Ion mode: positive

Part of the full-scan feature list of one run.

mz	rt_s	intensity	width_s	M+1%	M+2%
187.030	90	1.7e1	3	-	-
136.078	90	8.4e0	5	-	-
175.117	91	1.4e1	4	-	-
215.022	91	7.1e1	6	-	-
440.993	91	5.2e1	4	-	-
157.019	92	7.1e1	6	-	-
451.995	92	2.2e1	4	-	-
175.028	92	3.7e1	4	-	-
115.039	92	1.3e1	8	-	-
336.941	92	5.2e0	6	-	-
182.087	93	6.2e1	5	-	-
201.967	93	2.5e1	4	-	-
193.037	93	1.3e1	7	-	-
263.964	93	4.5e1	6	-	-
291.960	93	2.0e1	6	-	-
114.079	93	1.1e1	6	-	-
248.045	94	3.9e1	3	-	-
115.044	94	1.8e1	6	-	-
138.055	94	7.1e0	6	-	-
227.940	94	4.1e0	3	-	-
299.944	95	7.3e0	4	-	-
127.039	95	1.8e1	5	-	-
123.045	96	1.0e2	4	-	-
406.184	96	8.0e0	4	-	-
110.012	97	6.1e0	4	-	-
222.066	97	6.1e0	6	-	-
166.069	98	3.6e1	7	-	-
241.152	98	8.9e0	5	-	-
117.954	98	7.2e0	2	-	-
673.185	98	5.7e1	2	-	-
144.969	99	3.7e0	7	-	-
115.957	100	4.1e0	5	-	-
170.095	100	2.1e1	3	-	-
143.043	100	1.4e1	4	-	-
149.056	101	1.0e1	6	-	-
130.966	102	1.9e1	4	-	-
120.067	102	8.3e0	3	-	-
381.087	102	3.5e1	4	-	-
193.939	102	6.6e0	6	-	-
127.043	104	1.4e1	8	-	-
114.972	104	1.1e1	3	-	-
305.128	104	4.1e0	4	-	-
113.965	105	2.2e1	6	-	-
170.085	105	3.7e1	5	-	-
152.070	105	1.9e1	4	-	-
128.956	106	3.0e1	9	-	-
337.092	106	2.2e1	4	-	-
122.071	106	9.1e0	4	-	-
120.053	106	4.1e0	2	-	-
121.066	107	4.7e1	6	-	-
163.095	107	8.1e0	6	-	-
696.090	108	6.5e1	4	-	-
141.962	108	4.1e1	7	-	-
115.969	108	4.1e0	4	-	-
130.055	108	9.6e1	4	-	-
427.093	108	1.1e1	4	-	-
330.063	109	1.1e2	3	-	-
313.568	109	2.5e1	5	-	-
278.569	109	1.1e1	5	-	-
816.280	109	5.4e1	3	-	-
102.056	109	6.4e0	4	-	-
113.968	110	3.8e1	9	-	-
229.161	110	1.1e2	7	-	-
113.036	110	8.1e1	5	-	-
416.022	110	3.7e1	2	-	-
124.056	111	8.1e0	5	-	-
346.195	111	4.2e0	3	-	-
119.054	112	5.4e1	4	-	-
466.100	112	5.1e0	4	-	-
147.049	112	9.9e1	2	-	-
130.056	113	1.1e2	2	-	-
666.079	113	8.5e1	3	-	-
145.013	113	9.1e0	5	-	-
217.122	113	7.1e0	3	-	-
408.004	113	8.2e1	4	-	-
298.574	113	6.3e1	4	-	-
247.139	114	3.5e1	4	-	-
417.192	114	4.1e0	6	-	-
115.068	114	9.1e0	4	-	-
116.077	115	2.2e1	4	-	-
159.031	115	1.7e1	4	-	-
142.050	115	3.8e1	3	-	-
121.069	115	1.2e1	4	-	-
141.965	116	2.9e1	4	-	-
143.965	116	7.3e0	6	-	-
230.183	116	5.1e0	4	-	-
117.932	116	5.0e0	4	-	-
184.985	117	6.1e0	3	-	-
411.003	118	1.8e1	4	-	-
219.137	118	3.5e1	4	-	-
700.150	120	6.1e0	5	-	-
129.093	120	5.1e0	5	-	-
649.208	120	1.4e1	3	-	-
781.317	121	3.5e1	3	-	-
116.074	121	4.2e1	5	-	-
102.091	121	4.1e0	3	-	-
133.110	122	1.1e2	5	-	-
116.070	122	3.7e1	4	-	-
113.036	122	5.1e0	3	-	-
148.067	123	1.0e1	3	-	-
326.181	124	1.0e1	4	-	-
440.196	124	3.0e0	3	-	-
261.068	125	1.4e1	3	-	-
242.162	125	7.5e0	3	-	-
169.009	125	7.1e0	4	-	-
114.980	126	7.0e0	3	-	-
184.065	126	4.7e1	4	-	-
128.945	126	1.3e1	4	-	-
163.106	126	1.0e1	3	-	-
215.147	127	1.5e1	4	-	-
112.022	127	6.1e0	5	-	-
387.009	127	6.1e0	4	-	-
130.971	128	4.0e1	8	-	-
166.085	128	1.2e1	2	-	-
129.102	128	8.8e0	3	-	-
151.044	129	1.2e1	5	-	-
114.072	129	1.1e1	5	-	-
104.111	131	1.0e1	7	-	-
348.057	131	5.1e0	3	-	-
113.967	132	4.8e1	12	-	-
199.989	132	4.1e0	4	-	-
150.059	132	1.9e1	4	-	-
114.079	132	1.4e1	8	-	-
484.186	133	5.1e0	4	-	-
153.041	134	1.1e1	4	-	-
117.932	134	9.1e0	5	-	-
203.145	134	9.6e1	4	-	-
145.956	134	6.0e0	5	-	-
492.229	135	6.1e0	6	-	-
109.033	136	1.3e1	5	-	-
123.048	136	7.2e0	6	-	-
423.157	136	4.1e0	3	-	-
539.109	137	1.3e1	3	-	-
147.079	137	1.1e1	3	-	-
538.136	137	1.0e2	4	-	-
102.091	137	9.1e0	6	-	-
141.963	139	4.7e1	10	-	-
128.957	139	3.3e1	3	-	-
163.103	139	7.2e0	4	-	-
286.145	139	5.8e1	4	-	-
348.176	139	1.8e1	6	-	-
130.969	140	3.7e1	5	-	-
110.018	140	6.3e0	4	-	-
120.081	140	1.2e1	6	-	-
152.066	140	7.4e0	3	-	-
104.105	140	5.1e0	5	-	-
116.078	141	1.0e1	4	-	-
171.155	141	1.0e1	6	-	-
179.053	142	3.3e1	3	-	-
114.978	142	1.7e1	4	-	-
143.965	142	1.2e1	4	-	-
116.071	142	8.1e0	5	-	-
100.513	143	4.1e0	4	-	-
113.968	144	5.0e1	12	-	-
130.971	144	5.2e1	15	-	-
132.109	144	7.4e0	5	-	-
111.981	145	1.1e1	5	-	-
305.124	145	5.5e1	2	-	-
321.084	145	3.0e1	5	-	-
163.098	145	9.2e0	7	-	-
128.957	147	4.3e1	8	-	-
215.144	148	3.2e1	4	-	-
171.158	148	1.1e1	3	-	-
114.071	148	1.3e1	13	-	-
158.966	149	7.1e1	31	-	-
139.081	149	1.5e1	2	-	-
155.002	149	1.3e1	4	-	-
150.054	149	1.2e1	3	-	-
112.962	149	1.0e1	5	-	-
318.195	151	3.0e1	4	-	-
448.214	151	6.1e0	7	-	-
149.064	152	7.1e1	3	-	-
103.056	152	5.3e1	3	-	-
322.221	152	3.8e1	4	-	-
102.095	152	6.2e0	5	-	-
438.105	152	5.1e0	2	-	-
219.139	153	2.8e1	4	-	-
434.169	154	5.1e1	4	-	-
137.062	154	4.5e1	2	-	-
147.089	154	6.1e0	7	-	-
745.381	155	7.1e1	6	-	-
173.117	155	8.4e0	3	-	-
102.090	156	1.0e1	3	-	-
268.114	156	5.1e0	5	-	-
112.956	156	9.8e0	4	-	-
113.965	157	4.2e1	4	-	-
206.046	157	2.1e1	5	-	-
114.974	157	1.1e1	7	-	-
155.043	158	2.9e1	5	-	-
154.977	158	9.1e0	5	-	-
207.056	158	6.1e0	4	-	-
203.144	159	8.1e1	4	-	-
217.110	159	5.4e1	2	-	-
262.063	159	7.1e0	3	-	-
382.173	159	4.1e1	3	-	-
613.255	159	2.7e1	5	-	-
182.087	159	1.4e1	3	-	-
114.074	160	1.4e1	4	-	-
169.977	160	1.0e1	4	-	-
117.941	160	4.7e0	5	-	-
117.970	160	4.5e0	6	-	-
333.209	160	3.0e0	3	-	-
141.965	161	4.4e1	17	-	-
130.968	162	4.5e1	3	-	-
128.958	162	3.7e1	4	-	-
279.139	163	6.9e1	3	-	-
112.015	164	9.1e0	8	-	-
158.010	164	8.1e0	4	-	-
247.132	165	3.9e1	3	-	-
132.109	165	5.1e0	3	-	-
260.166	165	7.1e1	2	-	-
128.954	166	4.4e1	4	-	-
100.508	166	1.1e1	5	-	-
101.042	166	4.9e0	3	-	-
664.107	166	4.1e0	5	-	-
517.243	166	1.5e1	3	-	-
114.078	166	1.2e1	3	-	-
406.149	166	1.0e1	4	-	-
112.078	167	1.3e1	7	-	-
111.024	167	2.1e1	5	-	-
504.240	168	4.1e0	4	-	-
111.994	169	9.1e0	4	-	-
457.233	169	4.1e0	6	-	-
102.095	170	7.1e0	5	-	-
508.184	170	4.0e0	5	-	-
383.079	171	9.3e0	4	-	-
139.027	171	1.6e1	8	-	-
155.081	171	1.0e1	4	-	-
157.034	171	5.1e0	5	-	-
143.965	172	9.1e0	4	-	-
117.951	173	5.1e0	5	-	-
149.023	173	4.1e0	3	-	-
129.046	173	5.1e0	5	-	-
171.996	174	1.0e1	4	-	-
100.508	174	5.9e0	4	-	-
243.140	175	9.7e1	3	-	-
159.974	175	9.1e0	4	-	-
171.154	175	8.1e0	6	-	-
112.019	175	1.0e1	4	-	-
319.145	176	1.1e2	4	-	-
342.219	176	3.3e1	3	-	-
145.931	176	1.2e1	5	-	-
139.046	176	6.1e0	4	-	-
728.252	176	6.1e0	4	-	-
335.117	176	6.0e1	4	-	-
388.229	176	2.0e1	4	-	-
115.965	177	1.2e1	6	-	-
347.137	177	5.6e0	5	-	-
229.164	179	4.5e1	6	-	-
149.038	179	9.1e0	4	-	-
158.967	179	7.9e1	14	-	-
116.077	179	1.6e1	6	-	-
130.969	180	4.3e1	4	-	-
111.986	180	1.3e1	5	-	-
147.064	180	8.1e0	5	-	-
114.973	181	1.3e1	16	-	-
157.049	181	7.1e0	4	-	-
112.959	182	1.2e1	4	-	-
101.058	182	6.3e0	2	-	-
325.109	182	3.0e0	3	-	-
260.156	183	9.1e0	4	-	-
588.277	183	9.1e0	4	-	-
501.124	183	5.5e1	2	-	-
159.104	183	5.1e0	8	-	-
128.955	184	4.7e1	14	-	-
375.235	184	9.3e0	5	-	-
229.163	185	1.2e2	7	-	-
130.968	185	3.9e1	4	-	-
171.996	185	6.1e0	5	-	-
389.201	186	3.0e1	4	-	-
114.975	187	1.0e1	6	-	-
516.210	187	1.0e1	3	-	-
137.981	187	5.9e0	5	-	-
102.092	189	6.1e0	5	-	-
567.215	190	6.1e0	4	-	-
141.965	190	4.3e1	15	-	-
130.060	191	1.6e1	5	-	-
111.985	191	1.2e1	5	-	-
593.208	192	8.9e1	3	-	-
281.104	192	6.8e1	3	-	-
166.089	193	3.2e1	3	-	-
376.185	193	2.4e1	5	-	-
438.144	193	1.3e1	5	-	-
114.073	195	1.5e1	6	-	-
169.986	195	1.2e1	6	-	-
156.972	195	9.1e0	3	-	-
101.045	195	4.2e0	4	-	-
158.968	195	8.7e1	15	-	-
110.026	195	7.1e0	4	-	-
128.959	196	4.5e1	5	-	-
743.214	196	4.1e1	4	-	-
546.245	197	9.1e0	5	-	-
205.087	197	5.7e0	3	-	-
113.967	198	6.0e1	46	-	-
115.966	198	1.4e1	7	-	-
172.073	198	7.1e0	4	-	-
170.064	199	1.8e1	3	-	-
261.150	199	7.7e1	4	-	-
417.240	200	1.8e1	2	-	-
114.969	201	1.0e1	5	-	-
169.987	201	9.1e0	5	-	-
141.966	202	3.7e1	4	-	-
111.023	202	3.4e1	13	-	-
100.507	202	9.1e0	4	-	-
169.979	203	1.3e1	5	-	-
600.154	204	2.8e1	5	-	-
110.030	205	7.8e0	4	-	-
518.274	205	5.1e0	6	-	-
161.062	206	2.0e1	3	-	-
156.964	206	6.1e0	3	-	-
115.971	207	1.2e1	6	-	-
447.256	207	1.1e1	4	-	-
130.971	207	5.4e1	21	-	-
114.076	208	1.3e1	2	-	-
111.019	209	2.9e1	4	-	-
375.223	209	1.7e1	3	-	-
583.166	210	6.5e1	4	-	-
158.966	210	8.5e1	14	-	-
145.940	210	8.8e0	6	-	-
345.193	210	7.1e0	6	-	-
158.970	211	9.0e1	5	-	-
113.966	211	5.8e1	6	-	-
128.954	211	5.2e1	6	-	-
653.140	211	1.5e1	3	-	-
169.982	212	1.4e1	6	-	-
117.945	214	1.0e1	5	-	-
713.195	215	6.5e0	3	-	-
607.611	216	8.0e1	3	-	-
585.143	216	4.7e1	3	-	-
615.121	216	1.6e1	4	-	-
1218.236	216	1.4e1	3	-	-
439.087	218	6.6e0	7	-	-
444.219	219	6.5e1	3	-	-
130.970	219	4.9e1	12	-	-
368.119	220	1.9e1	2	-	-
489.085	220	1.0e1	3	-	-
347.098	220	7.1e0	5	-	-
113.966	221	6.1e1	6	-	-
147.048	221	5.1e1	3	-	-
112.958	223	1.1e1	5	-	-
158.968	223	9.6e1	10	-	-
743.197	224	7.0e1	5	35	-
727.211	224	6.0e1	4	-	-
112.963	224	1.1e1	7	-	-
154.987	224	1.0e1	6	-	-
111.983	225	1.8e1	4	-	-
111.024	225	3.0e1	12	-	-
467.152	225	2.6e1	2	-	-
113.966	226	4.9e1	4	-	-
128.955	226	4.9e1	14	-	-
112.018	226	1.3e1	9	-	-
514.211	226	7.0e0	4	-	-
139.024	226	6.1e0	5	-	-
169.970	227	6.0e0	4	-	-
603.145	228	1.2e2	5	-	-
597.157	228	9.0e1	4	-	-
680.078	228	8.3e1	3	-	-
338.557	229	3.3e1	5	-	-
609.091	229	3.2e1	6	-	-
388.357	229	2.5e1	7	-	-
728.207	229	7.3e1	3	-	-
158.965	230	6.3e1	9	-	-
924.632	230	1.8e1	5	-	-
1214.217	231	1.1e2	5	-	-
608.115	231	9.8e1	4	-	-
634.071	231	9.4e1	4	-	-
1216.223	231	6.3e1	3	-	-
581.735	231	4.1e1	4	-	-
619.110	231	5.5e1	5	-	-
582.699	231	5.3e1	7	-	-
359.253	231	2.0e1	3	-	-
1764.228	232	2.2e1	4	-	-
548.141	233	1.1e2	3	-	-
708.080	233	1.6e1	3	-	-
209.164	234	7.8e1	4	-	-
627.165	235	8.3e1	4	-	-
407.173	235	2.6e1	2	-	-
634.139	235	4.0e1	5	-	-
1260.296	235	2.2e1	3	-	-
633.149	236	1.2e2	5	-	-
349.140	236	2.4e1	3	-	-
462.242	236	1.2e1	4	-	-
641.283	237	3.9e1	3	-	-
158.969	238	8.0e1	7	-	-
128.951	239	4.2e1	5	-	-
582.158	239	8.5e1	3	-	-
111.021	239	3.1e1	6	-	-
130.972	240	5.2e1	6	-	-
111.986	240	1.9e1	7	-	-
209.163	241	7.8e1	3	-	-
128.956	241	5.0e1	6	-	-
113.968	241	4.2e1	4	-	-
155.076	242	4.4e1	5	-	-
457.134	242	1.1e1	4	-	-
433.124	243	6.4e1	4	-	-
665.089	243	4.6e1	3	-	-
596.176	244	3.8e1	3	-	-
111.024	245	3.2e1	6	-	-
158.965	246	7.4e1	6	-	-
610.263	246	8.5e1	4	-	-
